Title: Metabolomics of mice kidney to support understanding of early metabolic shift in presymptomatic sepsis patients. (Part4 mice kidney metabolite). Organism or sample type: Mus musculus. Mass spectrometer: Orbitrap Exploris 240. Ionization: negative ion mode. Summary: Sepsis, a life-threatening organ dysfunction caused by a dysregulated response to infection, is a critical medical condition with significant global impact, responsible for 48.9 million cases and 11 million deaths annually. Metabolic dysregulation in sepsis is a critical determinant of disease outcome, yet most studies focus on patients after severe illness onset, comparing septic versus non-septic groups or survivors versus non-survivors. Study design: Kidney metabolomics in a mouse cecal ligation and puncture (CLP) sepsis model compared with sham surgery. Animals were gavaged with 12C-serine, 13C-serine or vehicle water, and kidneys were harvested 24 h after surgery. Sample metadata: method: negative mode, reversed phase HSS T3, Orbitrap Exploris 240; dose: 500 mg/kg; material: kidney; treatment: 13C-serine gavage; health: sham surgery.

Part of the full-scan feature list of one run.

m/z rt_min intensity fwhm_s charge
589.370 4.04 4.2e4 3 -
329.099 4.04 4.0e4 4 -
397.214 4.04 3.8e4 4 -
447.205 4.04 3.7e4 3 -
397.276 4.04 3.7e4 4 -
284.066 4.05 2.4e5 5 -
378.212 4.05 8.1e4 3 -
432.011 4.05 5.8e4 6 -
240.076 4.05 5.2e4 5 -
369.189 4.05 4.3e4 3 -
140.150 4.05 4.2e4 5 -
424.218 4.05 4.1e4 3 -
330.072 4.05 3.9e4 5 -
274.038 4.06 6.4e4 5 -
352.054 4.06 3.8e4 6 -
339.838 4.07 4.0e4 9 -
256.955 4.08 3.9e4 20 -
168.836 4.10 3.9e4 13 -
255.822 4.10 3.7e4 6 -
187.874 4.11 1.4e5 6 -
143.884 4.11 7.1e4 6 -
102.934 4.11 7.1e4 10 -
226.900 4.11 7.0e4 6 -
165.844 4.11 5.1e4 6 -
230.843 4.11 4.2e4 6 -
163.847 4.12 1.6e5 6 -
189.871 4.12 9.9e4 6 -
123.878 4.12 8.0e4 6 -
228.846 4.12 5.5e4 6 -
199.899 4.13 2.1e5 6 -
123.902 4.13 1.9e5 60 -
219.863 4.13 1.6e5 6 -
161.850 4.13 1.4e5 6 -
129.867 4.13 1.4e5 6 -
209.834 4.13 1.2e5 6 -
238.875 4.13 1.2e5 6 -
293.885 4.13 1.1e5 6 -
213.873 4.13 9.1e4 6 -
265.890 4.13 8.6e4 6 -
144.923 4.13 8.4e4 6 -
656.715 4.13 7.6e4 6 1
352.853 4.13 6.7e4 6 -
283.856 4.13 6.0e4 6 -
240.872 4.13 5.3e4 6 -
171.879 4.13 4.2e4 5 -
295.882 4.13 4.0e4 5 -
285.853 4.13 3.7e4 6 -
101.941 4.14 2.0e5 110 -
223.902 4.14 1.4e5 6 -
303.913 4.14 1.2e5 6 -
248.904 4.14 1.2e5 6 -
275.919 4.14 1.0e5 6 -
252.916 4.14 1.0e5 6 -
91.912 4.14 9.0e4 119 -
242.887 4.14 7.3e4 6 -
220.909 4.14 7.1e4 7 -
122.894 4.14 5.6e4 78 -
210.879 4.14 4.7e4 6 -
159.894 4.14 3.8e4 28 -
162.893 4.16 6.0e4 21 -
160.893 4.16 5.0e4 16 -
342.997 4.17 3.1e5 7 -
304.869 4.17 2.0e5 75 -
143.935 4.17 1.8e5 33 -
158.908 4.17 9.4e4 19 -
292.000 4.17 6.1e4 7 -
166.051 4.18 1.5e5 6 -
596.882 4.18 1.5e5 6 1
273.014 4.18 1.4e5 5 -
266.978 4.18 1.3e5 6 -
292.926 4.18 4.9e4 7 -
433.948 4.19 3.0e5 5 1
321.015 4.19 2.4e5 5 1
852.299 4.19 1.2e5 3 1
404.109 4.19 1.1e5 4 1
681.971 4.19 1.1e5 5 1
255.960 4.19 1.0e5 4 -
370.161 4.19 1.0e5 5 1
103.920 4.19 9.4e4 7 -
349.868 4.19 8.5e4 7 -
222.988 4.19 8.4e4 5 -
392.945 4.19 8.3e4 5 1
608.121 4.19 8.0e4 3 1
387.943 4.19 7.6e4 5 1
373.076 4.19 7.4e4 5 -
344.006 4.19 7.0e4 4 -
89.941 4.19 7.0e4 5 -
416.167 4.19 6.6e4 4 -
523.032 4.19 6.4e4 5 -
317.021 4.19 5.8e4 5 -
87.925 4.19 5.5e4 11 -
507.037 4.19 4.8e4 4 -
472.096 4.19 4.7e4 4 -
314.114 4.19 4.5e4 3 -
489.199 4.19 4.3e4 3 -
350.070 4.20 3.2e5 4 1
220.991 4.20 2.8e5 5 -
284.025 4.20 2.5e5 5 1
358.103 4.20 2.5e5 4 1
559.181 4.20 1.2e5 4 1
306.080 4.20 9.1e4 4 1
377.151 4.20 9.0e4 4 -
377.089 4.20 8.9e4 4 -
421.948 4.20 8.8e4 5 -
287.987 4.20 8.6e4 7 -
576.283 4.20 8.0e4 3 -
464.063 4.20 7.6e4 5 -
319.036 4.20 7.5e4 4 -
219.983 4.20 6.7e4 4 -
232.028 4.20 6.4e4 4 -
363.107 4.20 6.0e4 4 -
396.076 4.20 6.0e4 4 -
481.165 4.20 5.6e4 3 -
519.038 4.20 5.4e4 3 1
130.087 4.20 5.4e4 5 -
229.024 4.20 5.3e4 4 -
248.023 4.20 4.9e4 5 -
273.030 4.20 4.6e4 5 -
274.023 4.20 4.3e4 5 -
508.184 4.20 4.0e4 3 -
217.004 4.20 3.9e4 3 -
187.030 4.20 3.9e4 3 -
146.935 4.21 6.6e4 37 -
299.007 4.21 6.4e4 5 -
333.976 4.21 5.6e4 5 -
257.957 4.21 5.3e4 5 -
431.954 4.21 5.0e4 5 -
288.996 4.21 4.9e4 5 -
403.087 4.21 4.6e4 3 -
246.056 4.21 4.4e4 5 -
157.931 4.21 4.2e4 12 -
92.920 4.21 4.1e4 5 -
389.003 4.22 1.4e5 7 1
254.952 4.22 1.2e5 7 -
128.878 4.22 1.0e5 7 -
332.968 4.22 9.4e4 7 -
256.949 4.22 7.1e4 7 -
219.081 4.22 6.3e4 4 -
290.929 4.22 5.2e4 7 -
185.845 4.22 5.0e4 5 -
542.080 4.22 4.9e4 5 -
307.969 4.22 4.8e4 3 -
106.944 4.22 4.5e4 19 -
317.998 4.22 4.2e4 3 -
160.842 4.24 2.4e5 6 -
162.839 4.24 2.3e5 7 -
126.881 4.24 1.6e5 6 -
336.859 4.24 1.4e5 66 -
136.910 4.24 1.4e5 18 -
180.900 4.24 1.3e5 125 -
170.871 4.24 1.2e5 17 -
213.918 4.24 8.3e4 8 -
164.836 4.24 8.3e4 7 -
172.868 4.24 7.9e4 18 -
183.848 4.24 5.9e4 6 -
187.861 4.24 5.9e4 7 -
326.830 4.24 5.4e4 14 -
248.887 4.24 5.0e4 5 -
339.838 4.24 5.0e4 6 -
203.889 4.24 4.9e4 33 -
344.866 4.24 4.7e4 7 -
197.890 4.24 4.5e4 5 -
138.907 4.24 4.4e4 18 -
182.897 4.24 4.3e4 98 -
210.884 4.24 4.0e4 3 -
153.900 4.24 3.9e4 4 -
193.877 4.24 3.9e4 6 -
189.858 4.24 3.7e4 7 -
238.858 4.25 4.3e4 4 -
217.119 4.27 2.2e5 4 1
365.043 4.27 4.6e4 3 -
274.973 4.28 2.9e5 3 -
234.956 4.28 2.9e5 3 -
279.954 4.28 2.7e5 3 -
116.929 4.28 1.9e5 8 -
233.930 4.28 1.9e5 9 -
325.959 4.28 1.4e5 3 -
303.914 4.28 1.1e5 10 1
264.945 4.28 1.1e5 3 -
130.051 4.28 1.1e5 3 -
136.028 4.28 1.0e5 3 -
248.904 4.28 9.4e4 10 -
257.914 4.28 8.5e4 11 -
269.925 4.28 8.2e4 3 -
263.959 4.28 7.8e4 3 -
315.930 4.28 7.6e4 3 -
275.919 4.28 7.4e4 10 -
138.041 4.28 7.2e4 3 -
236.956 4.28 5.8e4 3 -
305.902 4.28 5.8e4 4 -
310.950 4.28 5.0e4 3 -
220.909 4.28 4.7e4 10 -
397.889 4.28 4.7e4 5 -
360.062 4.28 4.4e4 3 -
275.959 4.28 4.4e4 3 -
92.025 4.28 4.3e4 3 -
139.045 4.28 4.1e4 3 -
217.953 4.28 4.0e4 3 -
242.964 4.28 3.8e4 3 -
239.903 4.29 1.8e5 10 -
